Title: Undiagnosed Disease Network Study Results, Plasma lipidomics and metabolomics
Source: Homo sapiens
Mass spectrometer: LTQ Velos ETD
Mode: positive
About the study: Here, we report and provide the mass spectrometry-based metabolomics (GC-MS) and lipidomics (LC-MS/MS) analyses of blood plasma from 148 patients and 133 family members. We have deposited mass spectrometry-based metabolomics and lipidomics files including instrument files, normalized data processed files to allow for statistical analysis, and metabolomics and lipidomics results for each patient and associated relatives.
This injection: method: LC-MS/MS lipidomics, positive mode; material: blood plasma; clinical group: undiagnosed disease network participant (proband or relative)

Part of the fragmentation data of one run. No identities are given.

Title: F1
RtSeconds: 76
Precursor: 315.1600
peak_mz: [256.8189, 297.1406, 255.0763, 187.1300, 269.1324, 212.2551, 203.0606, 298.1350, 287.2718, 195.0546]
intensity: [999, 846, 448, 439, 412, 322, 246, 230, 227, 224]

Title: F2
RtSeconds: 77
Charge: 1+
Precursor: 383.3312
peak_mz: [365.0764, 366.0106, 284.9066, 322.9254, 299.0777, 157.0979, 295.1769, 339.2503, 263.0404, 123.0583]
intensity: [999, 303, 256, 218, 140, 126, 111, 110, 103, 95]

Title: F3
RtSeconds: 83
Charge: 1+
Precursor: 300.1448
peak_mz: [282.2329, 283.1047, 240.1922, 257.8719, 256.2693, 213.1190, 113.9340, 114.9787, 226.1559, 255.1675]
intensity: [999, 662, 257, 185, 156, 154, 148, 145, 133, 128]

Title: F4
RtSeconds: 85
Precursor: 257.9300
peak_mz: [257.9333, 98.9751, 156.1751, 186.0596, 214.9545]
intensity: [999, 478, 265, 222, 199]

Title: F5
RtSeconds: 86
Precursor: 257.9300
peak_mz: [240.1653, 241.1794, 170.0348, 239.1511, 196.9179, 216.1092, 198.1694, 230.1486, 147.0207, 172.8684]
intensity: [999, 329, 197, 187, 160, 159, 104, 99, 99, 94]

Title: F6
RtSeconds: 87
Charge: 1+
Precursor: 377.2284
peak_mz: [296.8635, 278.8510, 260.8622, 340.8275, 316.8184, 256.8927, 334.8326, 144.0629, 274.8924, 358.8404]
intensity: [999, 938, 672, 358, 266, 250, 172, 167, 131, 113]

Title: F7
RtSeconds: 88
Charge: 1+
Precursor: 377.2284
peak_mz: [358.8458, 316.7631, 319.0171, 350.0255, 334.1143, 278.9696, 256.9221, 317.8696, 348.9654, 359.9974]
intensity: [999, 502, 196, 156, 144, 140, 125, 84, 65, 63]

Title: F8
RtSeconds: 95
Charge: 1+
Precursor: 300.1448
peak_mz: [283.1188, 282.1799, 240.8948, 265.0984, 138.9903, 268.1470, 256.0868, 229.1663, 264.1598, 144.1507]
intensity: [999, 653, 434, 246, 220, 186, 185, 158, 151, 150]

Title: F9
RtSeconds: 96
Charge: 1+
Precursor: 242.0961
peak_mz: [242.0962, 106.0647, 201.0693, 171.1136, 186.0583]
intensity: [999, 18, 15, 6, 6]

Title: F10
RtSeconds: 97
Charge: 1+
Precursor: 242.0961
peak_mz: [224.0955, 214.1312, 225.1877, 182.0256, 168.1149, 183.0847, 157.1512, 167.1056, 101.0930, 206.2438]
intensity: [999, 294, 199, 190, 116, 104, 79, 71, 60, 55]

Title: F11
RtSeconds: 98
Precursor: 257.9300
peak_mz: [257.9330, 98.9752, 186.0577, 214.9543, 172.9431]
intensity: [999, 320, 175, 167, 120]

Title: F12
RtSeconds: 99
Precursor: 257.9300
peak_mz: [240.2586, 241.0909, 239.1626, 128.0793, 196.1015, 229.2297, 216.9633, 215.1090, 114.0253, 183.1175]
intensity: [999, 379, 353, 151, 93, 87, 85, 83, 74, 61]

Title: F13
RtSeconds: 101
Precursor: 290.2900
peak_mz: [273.1121, 227.1616, 272.0061, 128.8501, 189.2288, 231.0926, 255.1782, 249.0440, 166.1066, 273.9558]
intensity: [999, 234, 190, 97, 53, 50, 48, 47, 42, 36]

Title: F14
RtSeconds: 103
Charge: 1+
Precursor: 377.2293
peak_mz: [358.6959, 316.8853, 359.4024, 278.8246, 280.0215, 341.3469, 292.8869, 333.9914, 333.0631, 350.1216]
intensity: [999, 730, 316, 233, 177, 169, 135, 126, 125, 106]

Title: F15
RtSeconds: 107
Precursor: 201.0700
peak_mz: [88.0814, 140.9818, 159.1823, 141.9860, 160.0351, 157.9803, 167.1655, 114.0297, 128.9109]
intensity: [999, 712, 619, 590, 305, 143, 134, 70, 63]

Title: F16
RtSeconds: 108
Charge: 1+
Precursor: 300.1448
peak_mz: [283.2101, 282.3103, 242.1797, 258.1882, 267.1852, 300.1416, 184.8944, 259.0719, 253.9616, 176.0233]
intensity: [999, 803, 252, 221, 210, 150, 133, 116, 113, 96]

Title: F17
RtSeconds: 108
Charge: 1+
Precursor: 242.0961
peak_mz: [242.0961, 201.0693, 106.0648]
intensity: [999, 15, 15]

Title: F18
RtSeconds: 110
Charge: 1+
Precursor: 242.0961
peak_mz: [225.2705, 223.2672, 197.8657, 182.1320, 157.0598, 141.1178, 168.1056, 111.0723, 169.1371, 181.0304]
intensity: [999, 637, 544, 399, 301, 255, 237, 215, 170, 169]

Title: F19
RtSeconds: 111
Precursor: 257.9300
peak_mz: [257.9331, 98.9751, 214.9529, 142.1591, 156.1755, 238.8808, 186.0585, 241.1095]
intensity: [999, 516, 212, 204, 189, 164, 160, 138]

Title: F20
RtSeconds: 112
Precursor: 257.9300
peak_mz: [240.2842, 241.0826, 223.1823, 124.9156, 198.1017, 229.2219, 216.1701, 239.2527, 198.9811, 144.0428]
intensity: [999, 416, 276, 255, 208, 200, 190, 183, 161, 121]

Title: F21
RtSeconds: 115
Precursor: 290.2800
peak_mz: [273.1566, 227.0283, 231.2148, 248.2325, 169.0567, 167.0195, 230.0407, 205.0874, 202.1314, 185.0712]
intensity: [999, 428, 187, 159, 148, 92, 91, 90, 82, 58]

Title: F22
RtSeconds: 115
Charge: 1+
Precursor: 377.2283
peak_mz: [296.8632, 278.8515, 260.8617, 256.8909, 316.8186, 340.8253, 274.8898, 334.8309, 144.0632, 358.8375]
intensity: [999, 967, 568, 397, 319, 293, 209, 188, 158, 157]

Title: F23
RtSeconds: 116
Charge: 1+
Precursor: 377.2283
peak_mz: [358.9002, 316.9134, 355.9621, 278.8682, 360.1704, 318.8956, 267.2260, 293.1080, 195.1544, 282.9698]
intensity: [999, 480, 160, 92, 71, 68, 65, 65, 64, 58]

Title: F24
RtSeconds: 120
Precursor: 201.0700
peak_mz: [137.0957, 159.9740, 114.1240, 155.0381, 183.1923, 184.0407, 113.0053, 141.9422, 119.0457, 145.1220]
intensity: [999, 930, 794, 777, 518, 357, 306, 298, 261, 145]

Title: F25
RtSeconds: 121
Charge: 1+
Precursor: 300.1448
peak_mz: [283.1191, 282.2914, 240.0523, 198.0634, 254.2759, 268.2521, 125.0826, 241.0292, 167.9742, 214.8629]
intensity: [999, 941, 325, 135, 129, 114, 113, 108, 102, 90]

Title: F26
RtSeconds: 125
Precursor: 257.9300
peak_mz: [98.9749, 257.9326, 186.0586, 214.9538, 142.1593, 156.1755]
intensity: [999, 898, 643, 545, 508, 390]

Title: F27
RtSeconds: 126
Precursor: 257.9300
peak_mz: [240.2875, 241.1552, 215.1480, 198.0032, 199.1738, 142.1195, 169.1027, 211.1076, 202.1796, 189.0376]
intensity: [999, 644, 338, 270, 246, 185, 155, 130, 115, 108]

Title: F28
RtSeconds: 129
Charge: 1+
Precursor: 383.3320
peak_mz: [365.2587, 285.2114, 323.0975, 339.3156, 327.1844, 366.2549, 137.1408, 324.7060, 289.3161, 125.0418]
intensity: [999, 454, 276, 187, 167, 154, 144, 131, 114, 88]

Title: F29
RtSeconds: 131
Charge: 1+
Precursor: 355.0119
peak_mz: [336.9733, 309.1166, 295.0184, 311.0370, 247.1658, 292.9674, 229.1240, 291.1973, 222.0970, 267.1064]
intensity: [999, 699, 351, 262, 190, 166, 112, 87, 53, 50]

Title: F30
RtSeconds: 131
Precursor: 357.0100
peak_mz: [357.0088, 296.9873, 311.0028, 247.0926, 267.0135, 338.9980, 252.9971, 295.9939, 295.0092, 313.0192]
intensity: [999, 162, 155, 109, 34, 17, 16, 16, 15, 13]
